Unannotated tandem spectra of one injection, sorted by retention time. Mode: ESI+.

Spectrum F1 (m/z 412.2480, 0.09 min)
83.0790; 9%
83.0863; 2%
100.1087; 100%
261.8842; 4%
274.9337; 2%
307.9343; 2%
352.1019; 2%
367.9615; 8%
395.2312; 5%

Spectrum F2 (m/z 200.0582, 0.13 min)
54.9838; 9%
71.9506; 4%
96.9905; 3%
98.9716; 100%
116.9816; 3%
139.9940; 26%
157.9685; 3%
158.9911; 4%
159.0226; 16%

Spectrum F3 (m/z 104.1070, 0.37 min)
58.0653; 22%
59.0728; 2%
60.0807; 29%
88.0744; 1%
104.1043; 100%

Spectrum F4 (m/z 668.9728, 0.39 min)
186.9958; 39%
268.9995; 76%
350.9943; 18%
422.9637; 10%
433.0100; 40%
586.9612; 6%
586.9852; 6%
668.9698; 100%

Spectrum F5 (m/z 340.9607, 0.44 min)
64.9782; 4%
99.0434; 14%
104.9918; 26%
117.0878; 9%
233.1368; 8%
233.1508; 9%
234.1449; 12%
258.9608; 100%
323.2047; 25%
340.9574; 57%

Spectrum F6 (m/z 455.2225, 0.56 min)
69.0477; 100%
293.9753; 15%
332.9261; 39%
334.9369; 47%
334.9609; 39%
348.9374; 48%
353.9488; 8%
372.9451; 33%
374.8692; 17%
387.1796; 25%
394.8686; 26%
395.0068; 60%

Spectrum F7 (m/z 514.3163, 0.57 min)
55.0572; 1%
83.0870; 2%
100.1135; 16%
119.0861; 8%
135.0820; 2%
281.1402; 2%
415.2131; 15%
512.6804; 1%
514.3170; 100%

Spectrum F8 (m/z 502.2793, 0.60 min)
88.0773; 14%
88.1141; 5%
119.0863; 6%
135.0801; 1%
281.1407; 2%
415.2136; 13%
502.2826; 100%

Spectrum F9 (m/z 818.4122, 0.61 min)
105.0695; 3%
119.0859; 13%
121.0665; 2%
135.0798; 3%
281.1407; 4%
295.1221; 2%
387.1797; 26%
387.2025; 2%
404.2063; 16%
415.2140; 100%
432.2390; 50%
818.4120; 41%

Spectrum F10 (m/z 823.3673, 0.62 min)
409.1616; 32%
437.1960; 100%
823.3685; 30%

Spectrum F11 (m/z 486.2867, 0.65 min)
55.0563; 1%
83.0878; 3%
100.1121; 26%
105.0713; 3%
121.0665; 1%
129.0562; 1%
267.1222; 2%
387.1830; 11%
484.7255; 1%
486.2863; 100%

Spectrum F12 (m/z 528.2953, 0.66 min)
100.1144; 28%
119.0868; 10%
415.2090; 19%
415.2234; 38%
429.2381; 57%
468.1365; 100%

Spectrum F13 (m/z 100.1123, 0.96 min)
53.0425; 3%
55.0578; 100%
83.0875; 73%
100.1143; 73%

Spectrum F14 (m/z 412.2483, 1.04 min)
83.0871; 15%
83.0962; 2%
100.1135; 100%
412.2469; 96%

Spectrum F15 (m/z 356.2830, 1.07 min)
88.0765; 25%
88.1135; 96%
89.1162; 90%
98.9849; 5%
100.1100; 18%
180.9774; 21%
212.1147; 15%
227.1263; 16%
253.1428; 8%
255.1442; 17%
269.1764; 52%
356.2834; 100%

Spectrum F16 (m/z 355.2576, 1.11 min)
88.0787; 19%
88.1134; 100%
89.0787; 10%
89.1166; 52%
98.9854; 13%
155.0445; 9%
211.1110; 6%
212.1131; 13%
265.0663; 3%
267.1803; 8%
268.1752; 18%
268.1903; 3%
289.1525; 3%

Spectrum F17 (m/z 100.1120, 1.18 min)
53.0432; 4%
55.0581; 100%
83.0881; 76%
100.1150; 79%

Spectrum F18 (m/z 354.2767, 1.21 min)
88.0771; 37%
88.1141; 100%
98.9838; 30%
100.1118; 11%
155.0480; 7%
267.1815; 5%
354.2761; 87%

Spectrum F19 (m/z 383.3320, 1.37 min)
59.0620; 7%
100.1106; 1%
112.9205; 4%
130.9363; 23%
172.9792; 13%
174.9229; 13%
216.9654; 11%
218.9490; 4%
219.0169; 6%
234.9747; 19%
240.9850; 2%
256.9676; 9%
262.9204; 4%
278.9745; 11%
281.2062; 7%
322.9503; 5%
322.9961; 32%
339.0101; 18%
341.2072; 10%
383.3322; 100%

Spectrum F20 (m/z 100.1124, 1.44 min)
53.0417; 4%
55.0574; 100%
83.0873; 76%
100.1141; 80%

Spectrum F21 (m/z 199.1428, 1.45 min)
54.9864; 5%
57.9414; 3%
98.9627; 30%
98.9736; 11%
157.9741; 100%
158.0104; 9%
199.1445; 78%

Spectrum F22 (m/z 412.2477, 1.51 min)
83.0873; 19%
100.1138; 100%
102.0953; 2%
313.1503; 6%
325.2918; 6%
412.2519; 86%

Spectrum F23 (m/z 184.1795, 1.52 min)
59.0644; 6%
82.9980; 15%
101.1096; 100%

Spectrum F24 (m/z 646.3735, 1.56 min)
100.1147; 7%
119.0834; 8%
133.0612; 3%
279.1315; 1%
463.2974; 2%
521.9470; 3%
547.2674; 5%
587.2999; 7%
644.2963; 17%
646.3809; 100%

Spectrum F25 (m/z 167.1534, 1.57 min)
106.9661; 8%
108.0785; 100%
124.0861; 9%
125.1055; 59%
149.0205; 28%
167.1518; 81%

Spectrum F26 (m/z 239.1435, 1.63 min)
105.0331; 25%
163.0711; 100%
163.0798; 37%
170.0786; 59%
180.9808; 100%
194.9207; 58%
197.1399; 12%

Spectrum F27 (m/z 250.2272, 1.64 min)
100.1138; 15%
124.0861; 14%
166.1322; 57%
208.1421; 6%
208.1803; 69%
250.2307; 100%

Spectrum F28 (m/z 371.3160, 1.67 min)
59.0634; 100%
88.1139; 5%
100.1114; 31%
129.0546; 20%
162.9824; 20%
178.9897; 21%
202.9680; 30%
204.9767; 8%
204.9898; 15%
227.1259; 8%
266.9967; 24%
310.9685; 9%

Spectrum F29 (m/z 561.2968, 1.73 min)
59.0631; 10%
59.0743; 3%
334.9634; 12%
336.9048; 3%
423.0810; 18%
456.9790; 4%
501.1045; 13%
501.1243; 15%
561.3042; 100%

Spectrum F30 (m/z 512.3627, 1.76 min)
86.1037; 1%
125.0050; 1%
133.0854; 1%
184.0733; 32%
184.0974; 1%
185.0768; 14%
186.0793; 10%
327.1983; 4%
348.0280; 1%
494.3509; 6%
495.3936; 3%
512.3617; 100%

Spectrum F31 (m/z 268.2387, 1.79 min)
55.0588; 6%
59.0525; 12%
84.0466; 4%
84.0837; 22%
98.9848; 21%
106.9648; 39%
113.0679; 7%
117.0907; 7%
125.1071; 7%
126.0903; 34%
127.0836; 25%
138.0660; 11%
143.1568; 63%
149.0179; 34%
152.1073; 42%
154.0540; 8%
167.0256; 8%
184.1127; 4%
208.0452; 5%
209.1143; 9%
209.1265; 9%
209.1607; 17%
209.1765; 5%
212.1171; 9%
249.9499; 20%
251.1814; 45%
251.1949; 22%
268.2403; 100%

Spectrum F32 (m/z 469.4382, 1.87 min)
59.0592; 3%
100.1119; 11%
100.1267; 7%
143.1572; 18%
284.1817; 16%
469.4335; 100%

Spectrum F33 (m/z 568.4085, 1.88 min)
104.1073; 2%
184.0734; 13%
492.3459; 7%
510.3575; 100%
568.4107; 11%

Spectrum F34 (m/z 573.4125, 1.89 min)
59.0630; 19%
104.1095; 5%
532.3392; 5%
556.8013; 3%
573.4139; 100%

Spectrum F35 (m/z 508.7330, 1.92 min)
88.1101; 9%
100.1152; 100%
184.0717; 81%
491.2882; 44%
492.3540; 67%

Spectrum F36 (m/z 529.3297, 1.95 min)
71.0875; 1%
86.0963; 2%
104.1100; 15%
162.9517; 4%
236.9801; 3%
240.0941; 2%
316.9485; 3%
327.2871; 9%
366.1988; 1%
433.1971; 2%
445.1970; 3%
489.2443; 3%
492.2874; 7%
492.3463; 22%
499.7920; 4%
499.8026; 2%
527.6394; 3%
529.3251; 100%

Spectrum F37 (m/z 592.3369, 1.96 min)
104.1057; 9%
104.1129; 12%
221.0003; 11%
473.2567; 12%
532.3052; 26%
532.3315; 52%
592.3306; 100%

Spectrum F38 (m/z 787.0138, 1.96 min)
327.3021; 4%
473.2640; 29%
532.3391; 100%
787.0140; 21%

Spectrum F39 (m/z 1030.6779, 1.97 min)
104.1129; 1%
492.3507; 1%
501.1540; 1%
510.3537; 7%
532.3550; 3%
776.0037; 1%
776.0380; 2%
1019.7155; 13%
1027.4084; 2%
1030.6925; 100%

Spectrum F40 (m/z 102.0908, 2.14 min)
58.0679; 11%
60.0467; 97%
60.0836; 16%
74.0990; 6%
102.0933; 100%

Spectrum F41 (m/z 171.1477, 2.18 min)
72.0456; 3%
129.0685; 7%
129.1077; 19%
171.1501; 100%

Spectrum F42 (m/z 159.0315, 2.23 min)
54.9877; 14%
54.9955; 2%
71.9561; 13%
98.9765; 100%
99.0019; 4%
159.0346; 4%

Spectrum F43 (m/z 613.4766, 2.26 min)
100.1150; 5%
327.2570; 15%
370.2468; 17%
370.2626; 9%
488.0457; 4%
514.3476; 6%
514.3727; 37%
613.4802; 100%

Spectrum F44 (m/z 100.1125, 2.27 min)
53.0418; 4%
55.0577; 100%
83.0876; 74%
100.1143; 71%

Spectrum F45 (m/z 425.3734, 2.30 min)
89.0624; 5%
100.1135; 49%
109.1015; 6%
133.0831; 12%
155.0006; 21%
155.0141; 52%
170.9630; 15%
170.9713; 23%
172.9786; 100%
215.0254; 32%
216.9696; 34%
239.1520; 27%
244.9270; 76%
260.9908; 9%
320.9812; 41%
326.2771; 10%
326.2994; 18%
327.2913; 21%
365.0147; 22%
365.0592; 77%
365.1819; 22%
407.2580; 23%

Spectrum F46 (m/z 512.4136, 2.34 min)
89.0663; 2%
133.0812; 5%
133.0924; 2%
184.0700; 7%
185.0792; 1%
186.0819; 4%
327.1876; 23%
494.3487; 9%
495.3895; 5%
512.4128; 100%

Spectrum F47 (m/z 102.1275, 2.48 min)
57.0717; 1%
58.0683; 5%
60.0477; 49%
60.0834; 14%
72.0476; 1%
74.0998; 3%
102.1295; 100%

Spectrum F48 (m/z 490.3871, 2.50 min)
88.1193; 3%
100.1135; 100%
455.3306; 6%
490.3841; 69%

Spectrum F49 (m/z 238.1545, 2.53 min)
84.0862; 22%
88.1088; 3%
98.9791; 6%
112.0485; 13%
137.0417; 4%
155.0791; 8%
196.1040; 17%
196.1405; 13%
196.9174; 47%
221.1565; 27%
222.8011; 14%
222.9128; 14%
227.1919; 23%
238.1547; 100%

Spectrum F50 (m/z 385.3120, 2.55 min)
57.0729; 7%
59.0637; 83%
59.0750; 10%
84.0788; 8%
88.1106; 17%
100.1106; 18%
128.9560; 10%
176.9342; 24%
214.9533; 7%
218.9625; 10%
220.9675; 27%
236.9268; 10%
236.9797; 17%
237.0648; 7%
247.2474; 11%
256.9618; 18%
264.8669; 15%
264.9529; 31%
280.9120; 11%
280.9309; 23%
280.9722; 100%
289.9337; 34%
323.0008; 20%
324.9487; 49%
324.9799; 8%
324.9965; 12%
325.1351; 8%
368.2650; 35%

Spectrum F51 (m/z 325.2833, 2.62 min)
88.1133; 22%
164.1190; 12%
181.0614; 4%
204.9382; 5%
208.1645; 25%
220.9750; 10%
223.1097; 10%
280.0881; 11%
325.2813; 100%

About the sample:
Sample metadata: material: lipid standards; method: reversed-phase LC-MS, positive mode, QTOF; run type: standard
Project: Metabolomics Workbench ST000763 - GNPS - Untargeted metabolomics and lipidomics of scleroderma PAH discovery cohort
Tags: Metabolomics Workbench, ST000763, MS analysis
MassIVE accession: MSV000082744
